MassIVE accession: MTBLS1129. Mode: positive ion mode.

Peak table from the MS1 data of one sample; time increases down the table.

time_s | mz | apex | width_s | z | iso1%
5 | 279.096 | 6.7e3 | 17 | - | -
5 | 218.974 | 3.7e3 | 3 | - | -
6 | 239.969 | 3.5e3 | 4 | - | -
8 | 271.916 | 3.9e3 | 11 | - | -
12 | 232.930 | 5.2e3 | 2 | - | -
12 | 232.927 | 6.0e3 | 10 | - | -
12 | 289.926 | 4.4e3 | 4 | - | -
13 | 231.910 | 5.2e3 | 5 | - | -
14 | 177.950 | 6.3e3 | 8 | - | -
14 | 220.166 | 3.6e3 | 3 | - | -
14 | 273.955 | 1.3e4 | 4 | - | -
15 | 274.968 | 3.6e3 | 11 | - | -
15 | 239.966 | 3.7e3 | 4 | - | -
16 | 214.921 | 2.6e4 | 3 | - | -
16 | 305.150 | 2.6e4 | 1 | 1 | 9
16 | 139.987 | 2.3e4 | 2 | - | -
16 | 259.143 | 1.8e4 | 1 | - | -
16 | 301.115 | 1.3e4 | 1 | - | -
16 | 261.140 | 6.5e3 | 1 | - | -
16 | 98.961 | 6.2e3 | 2 | - | -
16 | 299.115 | 6.0e3 | 1 | - | -
16 | 230.889 | 3.7e3 | 13 | - | -
16 | 293.120 | 9.3e3 | 3 | 1 | 12
16 | 182.986 | 5.7e3 | 2 | - | -
16 | 273.958 | 1.3e4 | 2 | - | -
16 | 185.023 | 5.2e3 | 3 | - | -
18 | 369.683 | 5.5e3 | 2 | 2 | 44
18 | 187.057 | 2.2e4 | 2 | 1 | 18
18 | 198.940 | 1.6e4 | 2 | - | -
18 | 199.611 | 1.0e4 | 2 | - | -
18 | 126.998 | 7.3e3 | 2 | - | -
18 | 168.025 | 6.9e3 | 2 | - | -
18 | 171.101 | 6.1e3 | 2 | 2 | 17
18 | 159.560 | 5.1e3 | 2 | - | -
18 | 186.037 | 4.6e3 | 2 | - | -
18 | 256.954 | 4.3e3 | 2 | - | -
18 | 275.990 | 4.1e3 | 3 | - | -
18 | 126.102 | 2.5e4 | 2 | - | -
18 | 151.036 | 2.4e4 | 2 | 1 | 16
18 | 257.979 | 2.3e4 | 2 | - | -
18 | 82.014 | 2.2e4 | 2 | 1 | 13
18 | 225.991 | 1.5e4 | 1 | - | -
18 | 169.046 | 1.5e4 | 2 | - | -
18 | 224.992 | 1.3e4 | 1 | - | -
18 | 146.029 | 1.3e4 | 2 | - | -
18 | 178.122 | 1.1e4 | 2 | 2 | 18
18 | 244.168 | 8.7e3 | 2 | - | -
18 | 323.094 | 7.0e3 | 2 | 1 | 34
18 | 168.566 | 7.0e3 | 2 | - | -
18 | 216.953 | 7.0e3 | 2 | 1 | 19
18 | 95.059 | 6.4e3 | 1 | - | -
18 | 300.078 | 6.2e3 | 1 | - | -
18 | 186.634 | 5.9e3 | 2 | - | -
18 | 341.103 | 5.7e3 | 2 | - | -
18 | 145.007 | 5.7e3 | 2 | - | -
18 | 206.620 | 5.1e3 | 2 | - | -
18 | 73.532 | 4.4e3 | 2 | - | -
18 | 239.035 | 3.6e3 | 2 | - | -
19 | 372.262 | 6.1e3 | 2 | - | -
19 | 222.153 | 5.8e3 | 2 | - | -
19 | 84.080 | 2.4e4 | 1 | - | -
19 | 109.077 | 2.4e4 | 2 | - | -
19 | 262.143 | 3.4e3 | 2 | - | -
19 | 443.131 | 2.0e4 | 1 | - | -
19 | 556.949 | 1.3e4 | 1 | - | -
19 | 436.946 | 1.3e4 | 1 | - | -
19 | 169.096 | 1.2e4 | 1 | - | -
19 | 540.974 | 1.1e4 | 1 | - | -
19 | 236.907 | 1.0e4 | 1 | - | -
19 | 327.055 | 9.9e3 | 1 | - | -
19 | 321.035 | 9.3e3 | 1 | - | -
19 | 422.968 | 6.3e3 | 2 | - | -
19 | 519.217 | 5.6e3 | 1 | - | -
20 | 562.964 | 2.1e4 | 1 | - | -
20 | 291.014 | 1.9e4 | 2 | - | -
20 | 494.981 | 1.8e4 | 1 | - | -
20 | 459.104 | 1.7e4 | 1 | - | -
20 | 189.161 | 1.6e4 | 1 | - | -
20 | 361.002 | 1.3e4 | 1 | - | -
20 | 174.938 | 1.2e4 | 2 | - | -
20 | 376.975 | 1.1e4 | 1 | - | -
20 | 456.846 | 9.4e3 | 1 | - | -
20 | 322.869 | 8.8e3 | 1 | - | -
20 | 200.042 | 8.7e3 | 2 | - | -
20 | 646.930 | 8.6e3 | 1 | - | -
20 | 209.050 | 8.0e3 | 1 | - | -
20 | 475.076 | 7.4e3 | 1 | - | -
20 | 546.993 | 6.4e3 | 1 | - | -
20 | 188.177 | 6.2e3 | 2 | - | -
20 | 540.811 | 6.1e3 | 1 | - | -
20 | 158.965 | 5.4e3 | 2 | - | -
20 | 524.838 | 4.7e3 | 1 | - | -
20 | 388.860 | 4.4e3 | 1 | - | -
20 | 496.813 | 2.3e4 | 1 | - | -
20 | 546.829 | 2.3e4 | 1 | - | -
20 | 342.862 | 2.3e4 | 1 | - | -
20 | 646.764 | 2.0e4 | 1 | - | -
20 | 124.922 | 1.8e4 | 1 | - | -
20 | 387.009 | 1.7e4 | 1 | - | -
20 | 219.083 | 1.7e4 | 2 | - | -
20 | 292.849 | 1.6e4 | 1 | - | -
20 | 526.762 | 1.6e4 | 1 | - | -
20 | 428.824 | 1.6e4 | 1 | - | -
20 | 402.982 | 1.3e4 | 1 | - | -
20 | 614.816 | 1.3e4 | 1 | - | -
20 | 260.899 | 1.3e4 | 1 | - | -
20 | 306.988 | 9.8e3 | 1 | - | -
20 | 106.950 | 5.9e3 | 1 | - | -
20 | 319.020 | 5.6e3 | 1 | - | -
20 | 213.077 | 2.0e4 | 2 | - | -
20 | 197.101 | 6.2e3 | 2 | - | -
20 | 179.091 | 4.4e3 | 2 | - | -
21 | 212.853 | 2.5e4 | 1 | - | -
21 | 203.932 | 2.4e4 | 1 | - | -
21 | 196.879 | 2.2e4 | 1 | - | -
21 | 180.904 | 7.2e3 | 1 | - | -
21 | 162.956 | 1.4e4 | 2 | - | -
21 | 380.913 | 5.5e3 | 1 | - | -
21 | 157.108 | 5.2e3 | 2 | - | -
21 | 110.071 | 2.8e4 | 1 | - | -
21 | 185.959 | 2.7e4 | 2 | - | -
21 | 369.029 | 2.0e4 | 2 | - | -
21 | 511.909 | 2.0e4 | 2 | - | -
21 | 169.986 | 1.9e4 | 2 | - | -
21 | 358.189 | 1.9e4 | 1 | - | -
21 | 399.146 | 1.5e4 | 1 | - | -
21 | 385.002 | 1.4e4 | 1 | - | -
21 | 642.932 | 1.3e4 | 1 | - | -
21 | 137.071 | 1.3e4 | 2 | - | -
21 | 514.342 | 1.2e4 | 1 | - | -
21 | 658.907 | 1.2e4 | 1 | - | -
21 | 350.931 | 1.1e4 | 2 | - | -
21 | 353.055 | 9.6e3 | 1 | - | -
21 | 468.892 | 8.0e3 | 2 | - | -
21 | 305.920 | 6.4e3 | 3 | - | -
21 | 513.901 | 6.2e3 | 1 | - | -
21 | 516.026 | 5.7e3 | 2 | - | -
21 | 334.956 | 5.5e3 | 2 | - | -
21 | 452.917 | 4.8e3 | 2 | - | -
21 | 263.015 | 4.8e3 | 1 | - | -
21 | 631.871 | 4.7e3 | 2 | - | -
21 | 532.002 | 4.5e3 | 1 | - | -
21 | 333.183 | 4.4e3 | 2 | - | -
21 | 331.072 | 4.3e3 | 2 | - | -
21 | 443.303 | 4.0e3 | 1 | - | -
21 | 644.935 | 3.7e3 | 1 | - | -
21 | 449.239 | 3.7e3 | 1 | - | -
21 | 481.953 | 3.4e3 | 1 | - | -
22 | 241.032 | 2.3e4 | 2 | - | -
22 | 367.143 | 1.9e4 | 1 | - | -
22 | 435.990 | 1.7e4 | 1 | - | -
22 | 414.005 | 1.5e4 | 2 | - | -
22 | 124.999 | 1.1e4 | 1 | - | -
22 | 539.029 | 1.1e4 | 1 | - | -
22 | 457.974 | 1.0e4 | 1 | - | -
22 | 336.951 | 9.5e3 | 3 | - | -
22 | 445.992 | 9.2e3 | 1 | - | -
22 | 473.947 | 9.2e3 | 1 | - | -
22 | 467.974 | 8.4e3 | 2 | - | -
22 | 811.042 | 8.3e3 | 1 | - | -
22 | 483.950 | 8.0e3 | 2 | - | -
22 | 304.163 | 7.7e3 | 2 | - | -
22 | 290.149 | 6.5e3 | 2 | - | -
22 | 288.986 | 6.0e3 | 2 | - | -
22 | 398.035 | 5.8e3 | 2 | - | -
22 | 630.948 | 5.1e3 | 2 | - | -
22 | 442.007 | 4.9e3 | 2 | - | -
22 | 305.003 | 4.8e3 | 3 | - | -
22 | 592.991 | 4.7e3 | 2 | - | -
22 | 391.194 | 3.8e3 | 1 | - | -
22 | 520.160 | 3.6e3 | 2 | - | -
22 | 608.963 | 3.5e3 | 3 | - | -
22 | 381.082 | 2.5e4 | 2 | 1 | 13
22 | 489.119 | 2.4e4 | 2 | 1 | 14
22 | 84.044 | 2.0e4 | 2 | - | -
22 | 320.977 | 1.2e4 | 3 | - | -
22 | 511.100 | 9.8e3 | 2 | - | -
22 | 430.015 | 8.5e3 | 2 | - | -
22 | 386.962 | 6.0e3 | 2 | - | -
22 | 313.054 | 3.8e3 | 3 | - | -
22 | 365.108 | 1.9e4 | 2 | - | -
22 | 340.022 | 9.7e3 | 2 | - | -
22 | 344.087 | 8.7e3 | 2 | - | -
22 | 324.050 | 8.4e3 | 1 | - | -
22 | 746.221 | 5.4e3 | 2 | - | -
22 | 730.248 | 5.0e3 | 2 | 1 | 38
22 | 409.002 | 4.2e3 | 1 | - | -
22 | 543.139 | 2.3e4 | 2 | 1 | 16
22 | 332.096 | 2.1e4 | 2 | - | -
22 | 527.164 | 1.8e4 | 1 | 1 | 17
22 | 114.066 | 1.6e4 | 2 | - | -
22 | 292.108 | 8.3e3 | 2 | - | -
22 | 113.000 | 7.1e3 | 2 | - | -
22 | 255.068 | 6.3e3 | 3 | - | -
22 | 129.067 | 4.6e3 | 2 | - | -
22 | 171.150 | 3.9e3 | 2 | - | -
23 | 274.093 | 1.8e4 | 2 | 1 | 11
23 | 264.121 | 1.6e4 | 3 | - | -
23 | 584.164 | 7.2e3 | 2 | 1 | 21
23 | 568.191 | 6.7e3 | 2 | 1 | 25
23 | 138.055 | 5.2e3 | 2 | - | -
23 | 705.190 | 4.5e3 | 2 | - | -
23 | 471.337 | 3.7e3 | 2 | - | -
23 | 359.924 | 3.6e3 | 5 | - | -
23 | 256.017 | 3.5e3 | 2 | - | -
23 | 228.978 | 1.1e4 | 2 | - | -
23 | 329.196 | 7.7e3 | 3 | - | -
23 | 403.089 | 5.4e3 | 2 | - | -
23 | 689.220 | 4.2e3 | 2 | - | -
23 | 295.997 | 3.9e3 | 2 | - | -
23 | 247.044 | 2.2e4 | 3 | 1 | 7
23 | 230.097 | 2.0e4 | 2 | 1 | 28
23 | 345.215 | 1.8e4 | 2 | - | -
23 | 461.275 | 1.7e4 | 2 | 1 | 23
23 | 360.226 | 1.7e4 | 2 | - | -
23 | 343.212 | 1.6e4 | 2 | - | -
23 | 362.017 | 1.6e4 | 2 | - | -
23 | 542.372 | 1.4e4 | 1 | - | -
23 | 324.059 | 1.3e4 | 2 | - | -
23 | 346.044 | 1.3e4 | 1 | - | -
23 | 386.240 | 1.2e4 | 2 | 1 | 21
23 | 363.190 | 9.6e3 | 2 | - | -
23 | 263.018 | 9.3e3 | 3 | - | -
23 | 259.137 | 7.6e3 | 2 | - | -
23 | 315.204 | 7.1e3 | 3 | 1 | 16
23 | 170.075 | 7.1e3 | 1 | - | -
23 | 375.223 | 5.9e3 | 3 | 1 | 24
23 | 373.220 | 5.8e3 | 2 | - | -
23 | 546.303 | 5.5e3 | 2 | - | -
23 | 432.249 | 5.2e3 | 2 | - | -
23 | 430.240 | 4.9e3 | 2 | - | -
23 | 417.251 | 4.7e3 | 2 | - | -
23 | 314.086 | 4.5e3 | 3 | - | -
23 | 303.205 | 4.2e3 | 2 | - | -
23 | 369.251 | 4.1e3 | 3 | 1 | 27
23 | 388.231 | 3.8e3 | 2 | - | -
24 | 361.187 | 2.3e4 | 2 | - | -
24 | 112.050 | 2.0e4 | 2 | - | -
24 | 188.129 | 1.9e4 | 2 | - | -
24 | 327.071 | 1.9e4 | 2 | 1 | 12
24 | 136.062 | 1.9e4 | 2 | - | -
24 | 371.117 | 1.6e4 | 1 | - | -
24 | 228.081 | 1.5e4 | 2 | - | -
24 | 176.127 | 1.3e4 | 2 | 1 | 10
24 | 238.039 | 9.7e3 | 2 | - | -
24 | 272.173 | 7.2e3 | 2 | - | -
24 | 152.056 | 7.0e3 | 2 | - | -
24 | 541.302 | 6.7e3 | 2 | - | -
24 | 88.021 | 6.7e3 | 2 | - | -
24 | 277.103 | 6.4e3 | 2 | - | -
24 | 187.111 | 6.2e3 | 2 | - | -
24 | 125.071 | 6.1e3 | 2 | - | -
24 | 139.086 | 5.8e3 | 1 | - | -
24 | 189.127 | 5.6e3 | 2 | - | -
24 | 330.060 | 5.3e3 | 2 | - | -
24 | 418.267 | 5.2e3 | 1 | - | -
24 | 245.115 | 5.1e3 | 1 | - | -
24 | 385.130 | 3.8e3 | 2 | - | -
24 | 363.008 | 3.7e3 | 2 | - | -
24 | 311.968 | 3.6e3 | 2 | - | -
24 | 514.305 | 3.5e3 | 2 | - | -
24 | 306.055 | 3.4e3 | 2 | - | -
24 | 192.160 | 1.2e4 | 2 | - | -
24 | 271.154 | 7.4e3 | 2 | - | -
24 | 234.908 | 5.2e3 | 5 | - | -
24 | 172.134 | 5.1e3 | 2 | - | -
24 | 166.086 | 4.0e3 | 1 | - | -
24 | 100.021 | 3.7e3 | 3 | - | -
24 | 347.035 | 3.5e3 | 4 | - | -
24 | 146.027 | 1.5e4 | 2 | - | -
24 | 405.212 | 1.3e4 | 2 | - | -
24 | 275.936 | 7.0e3 | 3 | - | -
24 | 192.033 | 5.1e3 | 2 | - | -
24 | 207.987 | 4.1e3 | 9 | - | -
25 | 193.931 | 9.5e3 | 9 | - | -
25 | 261.948 | 4.9e3 | 7 | - | -
25 | 145.050 | 4.4e3 | 2 | - | -
25 | 161.981 | 8.4e3 | 9 | - | -
25 | 368.931 | 3.6e3 | 6 | - | -
25 | 265.023 | 7.0e3 | 6 | - | -
25 | 316.998 | 4.2e3 | 6 | - | -
25 | 406.883 | 3.7e3 | 3 | - | -
26 | 297.991 | 6.8e3 | 5 | - | -
26 | 147.114 | 4.2e3 | 8 | - | -
26 | 136.932 | 2.5e4 | 9 | - | -
26 | 204.997 | 1.4e4 | 8 | - | -
26 | 112.007 | 4.6e3 | 6 | - | -
27 | 163.969 | 4.3e3 | 8 | - | -
27 | 179.991 | 4.3e3 | 9 | - | -
27 | 270.955 | 1.4e4 | 6 | - | -
27 | 223.965 | 4.8e3 | 5 | - | -
28 | 306.997 | 7.3e3 | 5 | - | -
28 | 218.983 | 1.5e4 | 7 | - | -
28 | 172.976 | 7.8e3 | 6 | - | -
29 | 307.002 | 7.0e3 | 3 | - | -
29 | 232.013 | 6.6e3 | 4 | - | -
29 | 232.016 | 5.9e3 | 5 | - | -
29 | 195.969 | 1.8e4 | 9 | - | -
29 | 223.965 | 4.3e3 | 5 | - | -
29 | 223.005 | 4.1e3 | 7 | - | -
30 | 223.962 | 3.9e3 | 3 | - | -
30 | 156.042 | 5.9e3 | 5 | - | -
31 | 123.040 | 4.0e3 | 7 | - | -
31 | 110.009 | 1.7e4 | 8 | 1 | 16
31 | 159.969 | 5.5e3 | 5 | - | -
31 | 192.035 | 3.8e3 | 2 | - | -
31 | 182.986 | 3.7e3 | 7 | - | -
31 | 88.952 | 2.2e4 | 1 | - | -
31 | 141.002 | 1.4e4 | 8 | - | -
31 | 273.956 | 1.3e4 | 1 | - | -
31 | 88.022 | 1.0e4 | 1 | - | -
31 | 151.036 | 7.9e3 | 2 | - | -
31 | 280.095 | 6.7e3 | 2 | - | -
32 | 160.134 | 1.4e4 | 3 | - | -
32 | 202.038 | 8.6e3 | 2 | - | -
32 | 167.013 | 5.3e3 | 8 | - | -
32 | 136.062 | 9.6e3 | 2 | - | -
32 | 212.985 | 6.1e3 | 2 | - | -
32 | 161.013 | 2.5e4 | 2 | - | -
32 | 327.067 | 2.4e4 | 3 | 1 | 10
32 | 371.113 | 2.0e4 | 2 | 1 | 13
32 | 186.114 | 1.6e4 | 2 | - | -
32 | 146.028 | 1.4e4 | 3 | - | -
32 | 196.986 | 1.3e4 | 2 | - | -
32 | 259.137 | 1.1e4 | 2 | 2 | 22
32 | 189.124 | 8.1e3 | 2 | - | -
32 | 517.261 | 6.5e3 | 2 | 1 | 24
32 | 210.019 | 5.6e3 | 2 | - | -
33 | 361.184 | 2.2e4 | 2 | - | -
33 | 348.069 | 2.1e4 | 2 | - | -
33 | 324.059 | 1.4e4 | 2 | 1 | 9
33 | 228.081 | 9.2e3 | 2 | - | -
33 | 203.146 | 7.9e3 | 2 | - | -
33 | 346.039 | 6.7e3 | 2 | - | -
33 | 368.988 | 6.3e3 | 2 | - | -
33 | 362.009 | 5.9e3 | 3 | - | -
33 | 172.134 | 4.0e3 | 1 | - | -
33 | 100.022 | 3.4e3 | 2 | - | -
33 | 364.064 | 1.5e4 | 2 | - | -
33 | 192.159 | 1.1e4 | 2 | - | -
33 | 254.004 | 5.3e3 | 3 | - | -
33 | 237.027 | 2.7e4 | 2 | - | -
33 | 110.012 | 2.5e4 | 1 | - | -
33 | 201.007 | 2.4e4 | 2 | - | -
33 | 226.961 | 2.4e4 | 3 | - | -
33 | 152.003 | 2.3e4 | 2 | - | -
33 | 110.976 | 1.8e4 | 2 | - | -
33 | 236.073 | 1.3e4 | 11 | - | -
33 | 309.049 | 1.3e4 | 2 | - | -
33 | 297.014 | 5.2e3 | 2 | - | -
33 | 316.992 | 4.6e3 | 3 | - | -
33 | 166.087 | 4.4e3 | 2 | - | -
33 | 244.971 | 4.4e3 | 2 | - | -
34 | 170.012 | 2.2e4 | 3 | 1 | 5
34 | 188.023 | 2.1e4 | 3 | - | -
34 | 136.024 | 1.5e4 | 2 | - | -
34 | 154.035 | 5.8e3 | 2 | - | -
34 | 173.011 | 5.2e3 | 2 | - | -
34 | 145.050 | 4.9e3 | 2 | - | -
34 | 206.033 | 4.8e3 | 1 | - | -
34 | 183.007 | 4.6e3 | 2 | - | -
34 | 365.007 | 3.7e3 | 3 | - | -
34 | 252.991 | 3.5e3 | 3 | - | -
34 | 167.512 | 3.5e3 | 3 | - | -
34 | 134.119 | 2.6e4 | 2 | - | -
34 | 346.996 | 1.7e4 | 2 | - | -
34 | 271.687 | 5.8e3 | 2 | - | -
34 | 393.001 | 5.7e3 | 2 | - | -
34 | 158.504 | 4.8e3 | 3 | - | -
34 | 377.025 | 3.8e3 | 2 | - | -
34 | 302.969 | 7.1e3 | 3 | - | -
34 | 360.221 | 4.5e3 | 3 | - | -
34 | 285.981 | 3.4e3 | 2 | - | -
34 | 96.045 | 6.1e3 | 2 | - | -
34 | 249.046 | 4.0e3 | 3 | - | -
34 | 283.034 | 3.6e3 | 3 | - | -
34 | 231.138 | 3.6e3 | 2 | - | -
35 | 461.269 | 4.5e3 | 3 | 1 | 21
35 | 135.028 | 4.2e3 | 3 | - | -
35 | 324.045 | 1.3e4 | 2 | - | -
35 | 272.967 | 2.3e4 | 3 | - | -
35 | 193.003 | 2.3e4 | 3 | - | -
35 | 311.031 | 1.9e4 | 2 | 1 | 13
35 | 156.020 | 1.1e4 | 2 | - | -
35 | 300.009 | 1.0e4 | 3 | - | -
35 | 401.064 | 6.3e3 | 2 | 1 | 14
35 | 288.028 | 5.2e3 | 2 | - | -
35 | 341.061 | 4.8e3 | 2 | - | -
35 | 327.001 | 4.7e3 | 2 | - | -
36 | 137.900 | 2.7e4 | 1 | - | -
36 | 205.021 | 2.1e4 | 3 | - | -
36 | 409.001 | 1.9e4 | 2 | 1 | 12
36 | 374.027 | 1.9e4 | 2 | - | -
36 | 295.064 | 1.1e4 | 3 | - | -
36 | 160.030 | 8.2e3 | 3 | - | -
36 | 120.020 | 8.0e3 | 3 | - | -
36 | 108.514 | 7.7e3 | 3 | - | -
36 | 358.043 | 5.1e3 | 2 | - | -
36 | 292.001 | 5.1e3 | 3 | 2 | 26
36 | 94.040 | 4.4e3 | 3 | - | -
